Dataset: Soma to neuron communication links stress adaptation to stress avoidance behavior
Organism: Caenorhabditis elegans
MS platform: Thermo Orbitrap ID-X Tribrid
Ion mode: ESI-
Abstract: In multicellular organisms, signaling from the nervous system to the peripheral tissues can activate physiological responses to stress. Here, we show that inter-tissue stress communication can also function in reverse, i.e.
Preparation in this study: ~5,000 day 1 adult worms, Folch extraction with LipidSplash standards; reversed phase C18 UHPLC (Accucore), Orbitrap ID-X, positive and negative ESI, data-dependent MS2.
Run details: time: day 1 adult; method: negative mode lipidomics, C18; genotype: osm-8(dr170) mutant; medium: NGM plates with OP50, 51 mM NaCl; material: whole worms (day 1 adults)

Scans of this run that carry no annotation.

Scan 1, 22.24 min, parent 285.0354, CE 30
ions = [(59.014, 386), (121.029, 1000), (138.981, 80), (150.863, 72), (203.033, 246), (263.130, 70)]

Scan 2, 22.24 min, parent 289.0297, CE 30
ions = [(59.014, 1000), (60.017, 106), (61.988, 60), (204.975, 72), (228.975, 137)]

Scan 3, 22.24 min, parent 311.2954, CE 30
ions = [(59.005, 153), (83.025, 362), (98.025, 193), (223.207, 543), (267.197, 267), (311.298, 1000)]

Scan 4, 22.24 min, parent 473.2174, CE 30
ions = [(50.824, 312), (53.534, 293), (59.014, 1000), (59.171, 298), (59.770, 325), (318.982, 351)]

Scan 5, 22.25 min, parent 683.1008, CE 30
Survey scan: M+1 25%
ions = [(112.254, 688), (114.282, 778), (188.795, 740), (319.507, 1000), (405.980, 719)]

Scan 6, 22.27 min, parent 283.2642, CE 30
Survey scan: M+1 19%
ions = [(283.183, 6), (283.264, 1000), (283.347, 7)]

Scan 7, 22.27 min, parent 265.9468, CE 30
ions = [(122.032, 950), (125.794, 805), (157.409, 1000), (161.853, 838)]

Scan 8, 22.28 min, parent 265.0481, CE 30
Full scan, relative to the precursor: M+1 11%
ions = [(85.099, 102), (121.029, 1000), (159.064, 102), (181.847, 102)]

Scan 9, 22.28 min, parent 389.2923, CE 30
ions = [(59.014, 1000)]

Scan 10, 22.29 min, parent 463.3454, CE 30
ions = [(59.014, 408), (283.264, 1000), (403.309, 230), (443.905, 117)]

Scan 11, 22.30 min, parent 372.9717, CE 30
ions = [(59.014, 191), (61.988, 1000), (62.941, 112), (127.002, 180), (143.992, 304), (229.845, 118), (334.867, 99)]

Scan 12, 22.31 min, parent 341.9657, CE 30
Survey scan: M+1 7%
ions = [(59.014, 129), (61.988, 130), (68.996, 137), (112.986, 1000), (200.101, 110), (239.042, 107)]

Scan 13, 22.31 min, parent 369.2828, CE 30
ions = [(59.014, 492), (79.889, 151), (99.009, 376), (115.898, 133), (141.017, 277), (369.283, 1000)]

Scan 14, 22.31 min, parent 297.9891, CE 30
ions = [(121.030, 1000)]

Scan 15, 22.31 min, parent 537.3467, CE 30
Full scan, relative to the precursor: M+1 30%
ions = [(59.014, 1000), (67.270, 308), (69.104, 271), (357.104, 243), (477.329, 414)]

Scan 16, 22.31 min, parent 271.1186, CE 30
ions = [(61.988, 1000), (68.872, 966), (154.498, 790)]

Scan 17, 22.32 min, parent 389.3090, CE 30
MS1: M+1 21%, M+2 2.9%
ions = [(59.014, 1000)]

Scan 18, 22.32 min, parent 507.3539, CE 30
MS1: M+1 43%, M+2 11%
ions = [(59.014, 1000), (70.760, 153), (447.330, 259)]

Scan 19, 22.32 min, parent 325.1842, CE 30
ions = [(59.014, 241), (61.988, 312), (225.150, 315), (246.843, 211), (325.183, 1000)]

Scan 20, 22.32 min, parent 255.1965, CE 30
ions = [(255.204, 25), (255.233, 1000)]

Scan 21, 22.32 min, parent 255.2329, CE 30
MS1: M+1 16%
ions = [(255.162, 7), (255.204, 27), (255.233, 1000), (255.304, 7)]

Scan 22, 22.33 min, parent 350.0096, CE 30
ions = [(59.014, 469), (61.988, 253), (66.584, 167), (101.280, 172), (121.030, 1000)]

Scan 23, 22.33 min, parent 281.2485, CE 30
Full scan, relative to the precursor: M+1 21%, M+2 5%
ions = [(116.972, 32), (121.029, 6), (281.248, 1000)]

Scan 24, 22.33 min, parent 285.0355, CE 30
ions = [(59.014, 424), (121.029, 1000), (141.016, 103), (203.032, 392)]

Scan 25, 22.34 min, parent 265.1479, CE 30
ions = [(62.659, 96), (85.210, 81), (102.768, 86), (114.835, 95), (117.768, 82), (121.029, 1000), (164.904, 85), (265.149, 495)]

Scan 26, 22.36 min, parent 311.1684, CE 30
ions = [(83.025, 280), (177.046, 209), (223.207, 733), (311.170, 1000)]

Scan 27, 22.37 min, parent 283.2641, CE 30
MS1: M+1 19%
ions = [(283.183, 6), (283.264, 1000), (283.347, 8)]

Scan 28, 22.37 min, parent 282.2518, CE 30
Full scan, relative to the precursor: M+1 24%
ions = [(59.014, 71), (80.910, 65), (109.123, 64), (212.119, 70), (282.252, 1000)]

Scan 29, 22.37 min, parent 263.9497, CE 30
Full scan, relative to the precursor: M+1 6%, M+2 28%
ions = [(59.014, 1000), (108.995, 704), (232.279, 663), (254.048, 873)]

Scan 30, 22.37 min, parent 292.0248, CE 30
ions = [(59.014, 344), (61.988, 1000), (193.160, 241), (248.203, 443)]

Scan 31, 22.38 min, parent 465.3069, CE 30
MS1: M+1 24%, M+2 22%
ions = [(59.014, 1000), (171.934, 121), (200.836, 150), (405.287, 250)]

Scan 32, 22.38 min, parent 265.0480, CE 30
ions = [(53.518, 102), (53.705, 106), (70.213, 111), (121.030, 1000)]

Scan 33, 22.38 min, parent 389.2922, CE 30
ions = [(59.014, 1000)]

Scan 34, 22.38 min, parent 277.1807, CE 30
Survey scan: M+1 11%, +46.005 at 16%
ions = [(59.014, 222), (277.181, 1000)]

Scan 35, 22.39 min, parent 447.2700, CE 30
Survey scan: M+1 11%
ions = [(52.151, 388), (61.595, 425), (70.489, 421), (119.947, 520), (283.266, 1000)]

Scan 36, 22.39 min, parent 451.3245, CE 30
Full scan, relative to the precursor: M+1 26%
ions = [(85.527, 81), (103.271, 76), (121.029, 1000)]

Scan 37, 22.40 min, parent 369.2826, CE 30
ions = [(59.014, 414), (61.989, 174), (99.009, 340), (133.966, 168), (146.966, 184), (369.282, 1000)]

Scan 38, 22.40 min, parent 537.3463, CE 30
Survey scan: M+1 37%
ions = [(59.014, 1000), (81.568, 792), (95.065, 730), (113.252, 673), (139.291, 718), (205.464, 818)]

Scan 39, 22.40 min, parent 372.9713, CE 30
ions = [(59.014, 167), (61.988, 1000), (74.107, 146), (143.992, 211), (271.795, 142)]

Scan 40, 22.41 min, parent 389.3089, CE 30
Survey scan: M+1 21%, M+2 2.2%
ions = [(59.014, 1000)]
